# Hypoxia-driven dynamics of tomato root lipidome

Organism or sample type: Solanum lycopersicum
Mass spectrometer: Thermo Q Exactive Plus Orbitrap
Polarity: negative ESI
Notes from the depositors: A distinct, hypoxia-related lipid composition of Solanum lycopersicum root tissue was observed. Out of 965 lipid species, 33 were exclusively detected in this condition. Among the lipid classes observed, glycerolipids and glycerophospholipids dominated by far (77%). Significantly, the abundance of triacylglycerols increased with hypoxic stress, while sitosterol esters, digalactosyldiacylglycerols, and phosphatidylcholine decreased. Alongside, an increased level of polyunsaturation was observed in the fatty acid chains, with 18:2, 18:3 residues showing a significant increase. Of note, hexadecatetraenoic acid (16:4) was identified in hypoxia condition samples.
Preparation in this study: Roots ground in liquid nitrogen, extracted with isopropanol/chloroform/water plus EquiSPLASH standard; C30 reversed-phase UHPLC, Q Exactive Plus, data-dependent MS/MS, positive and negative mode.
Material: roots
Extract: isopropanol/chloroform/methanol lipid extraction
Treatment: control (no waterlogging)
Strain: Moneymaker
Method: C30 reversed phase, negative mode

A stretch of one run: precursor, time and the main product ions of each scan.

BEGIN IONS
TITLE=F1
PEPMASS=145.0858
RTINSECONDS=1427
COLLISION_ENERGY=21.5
115.919 100
100.932 35
101.059 14
83.049 13
145.086 11
116.919 11
99.080 9
99.925 5
101.932 5
END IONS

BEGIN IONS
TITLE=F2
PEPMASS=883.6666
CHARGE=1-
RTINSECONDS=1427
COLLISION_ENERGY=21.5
491.383 100
447.197 96
214.871 77
222.847 74
106.112 72
63.075 70
END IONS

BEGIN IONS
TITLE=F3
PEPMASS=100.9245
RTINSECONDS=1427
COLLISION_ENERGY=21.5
100.925 100
84.923 2
END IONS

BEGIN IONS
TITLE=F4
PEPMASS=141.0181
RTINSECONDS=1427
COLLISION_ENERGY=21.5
141.018 100
71.079 74
126.065 67
84.105 59
END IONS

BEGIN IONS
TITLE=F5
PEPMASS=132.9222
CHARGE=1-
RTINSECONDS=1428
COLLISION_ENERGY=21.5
115.919 100
132.922 19
100.932 6
116.919 4
END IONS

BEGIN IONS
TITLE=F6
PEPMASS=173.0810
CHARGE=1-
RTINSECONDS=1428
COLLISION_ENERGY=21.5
173.081 100
111.080 61
59.012 5
116.927 5
129.091 5
129.878 4
115.919 3
111.044 3
129.054 3
99.924 3
END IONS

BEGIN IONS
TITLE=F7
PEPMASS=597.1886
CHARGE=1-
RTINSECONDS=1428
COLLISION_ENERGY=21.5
158.974 100
68.938 53
115.919 39
100.932 15
112.984 12
END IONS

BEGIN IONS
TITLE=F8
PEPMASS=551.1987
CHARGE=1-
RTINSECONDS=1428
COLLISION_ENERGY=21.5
112.984 100
68.994 10
71.025 4
END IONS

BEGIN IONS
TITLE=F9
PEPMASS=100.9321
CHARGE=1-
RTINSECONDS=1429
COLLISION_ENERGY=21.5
100.932 100
70.529 4
END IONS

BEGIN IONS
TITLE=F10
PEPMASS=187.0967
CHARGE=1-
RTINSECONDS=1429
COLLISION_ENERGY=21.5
187.097 100
125.096 49
159.893 10
158.892 7
143.898 7
142.897 6
169.086 3
143.070 2
59.012 2
END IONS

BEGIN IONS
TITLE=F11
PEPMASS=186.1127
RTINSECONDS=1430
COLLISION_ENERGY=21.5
186.113 100
125.096 60
158.892 13
142.897 8
169.087 4
142.094 3
END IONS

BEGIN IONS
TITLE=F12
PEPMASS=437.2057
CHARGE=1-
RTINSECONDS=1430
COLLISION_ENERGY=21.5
112.984 100
68.994 10
END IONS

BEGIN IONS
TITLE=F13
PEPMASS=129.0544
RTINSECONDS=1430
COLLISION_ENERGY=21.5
85.028 100
101.023 46
99.924 33
129.054 22
85.064 19
END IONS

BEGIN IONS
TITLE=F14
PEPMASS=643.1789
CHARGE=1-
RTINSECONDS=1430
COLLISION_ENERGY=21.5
158.974 100
115.919 47
100.932 21
439.416 5
470.736 4
132.062 4
534.082 4
END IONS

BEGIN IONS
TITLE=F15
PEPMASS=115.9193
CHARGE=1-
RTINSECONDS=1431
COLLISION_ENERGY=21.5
115.919 100
99.924 12
END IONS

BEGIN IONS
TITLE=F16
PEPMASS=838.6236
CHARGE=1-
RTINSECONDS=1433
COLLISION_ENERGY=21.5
158.974 100
115.919 44
100.932 16
END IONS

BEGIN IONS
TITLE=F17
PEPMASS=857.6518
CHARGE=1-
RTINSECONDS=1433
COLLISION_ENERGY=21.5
70.903 100
70.907 48
102.903 29
70.065 29
END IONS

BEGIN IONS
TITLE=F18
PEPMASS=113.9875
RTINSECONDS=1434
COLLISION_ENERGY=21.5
68.994 100
69.998 88
113.987 18
97.930 10
70.972 7
59.049 4
END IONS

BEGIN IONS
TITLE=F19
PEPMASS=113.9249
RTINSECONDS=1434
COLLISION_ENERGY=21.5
68.994 100
113.925 92
69.998 79
97.930 10
END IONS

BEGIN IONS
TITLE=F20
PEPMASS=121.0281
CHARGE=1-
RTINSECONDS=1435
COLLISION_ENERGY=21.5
121.028 100
94.028 6
94.034 2
END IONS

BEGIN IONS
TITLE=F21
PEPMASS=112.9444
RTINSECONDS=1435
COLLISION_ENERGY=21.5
68.994 100
END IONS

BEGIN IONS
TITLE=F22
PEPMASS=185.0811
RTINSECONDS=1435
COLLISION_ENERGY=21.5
156.894 100
141.091 87
140.899 59
185.081 50
125.096 29
97.064 6
141.055 6
139.888 5
138.890 5
141.904 5
97.913 5
END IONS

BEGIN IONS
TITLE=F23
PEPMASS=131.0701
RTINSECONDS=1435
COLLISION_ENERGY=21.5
113.925 100
87.044 78
99.924 43
131.070 42
85.064 30
85.028 9
113.023 9
END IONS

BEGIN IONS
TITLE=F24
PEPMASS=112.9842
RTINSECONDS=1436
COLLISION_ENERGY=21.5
68.994 100
112.984 9
END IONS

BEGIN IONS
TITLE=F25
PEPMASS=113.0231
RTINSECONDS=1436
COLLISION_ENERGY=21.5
68.994 100
END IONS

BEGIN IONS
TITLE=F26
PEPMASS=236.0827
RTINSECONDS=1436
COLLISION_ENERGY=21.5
178.040 100
176.024 75
174.009 36
203.940 33
204.940 31
103.919 30
91.930 26
236.086 14
107.925 13
145.929 12
160.886 11
135.993 10
87.924 10
162.892 10
203.865 9
203.801 7
60.036 6
END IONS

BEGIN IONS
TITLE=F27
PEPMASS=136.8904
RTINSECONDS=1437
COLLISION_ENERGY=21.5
136.891 100
93.033 34
108.898 4
71.065 3
END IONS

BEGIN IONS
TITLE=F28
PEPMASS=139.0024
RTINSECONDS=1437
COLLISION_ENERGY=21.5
139.003 100
111.007 80
71.080 63
71.084 40
96.959 34
68.013 23
96.044 20
95.048 19
116.961 17
71.076 15
78.957 14
END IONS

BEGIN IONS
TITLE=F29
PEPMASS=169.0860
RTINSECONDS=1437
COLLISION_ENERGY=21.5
125.096 100
169.086 49
71.049 11
125.060 9
97.065 9
126.099 4
END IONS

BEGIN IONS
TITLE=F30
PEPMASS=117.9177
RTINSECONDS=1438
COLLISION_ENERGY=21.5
99.924 100
117.918 41
100.924 16
71.077 5
END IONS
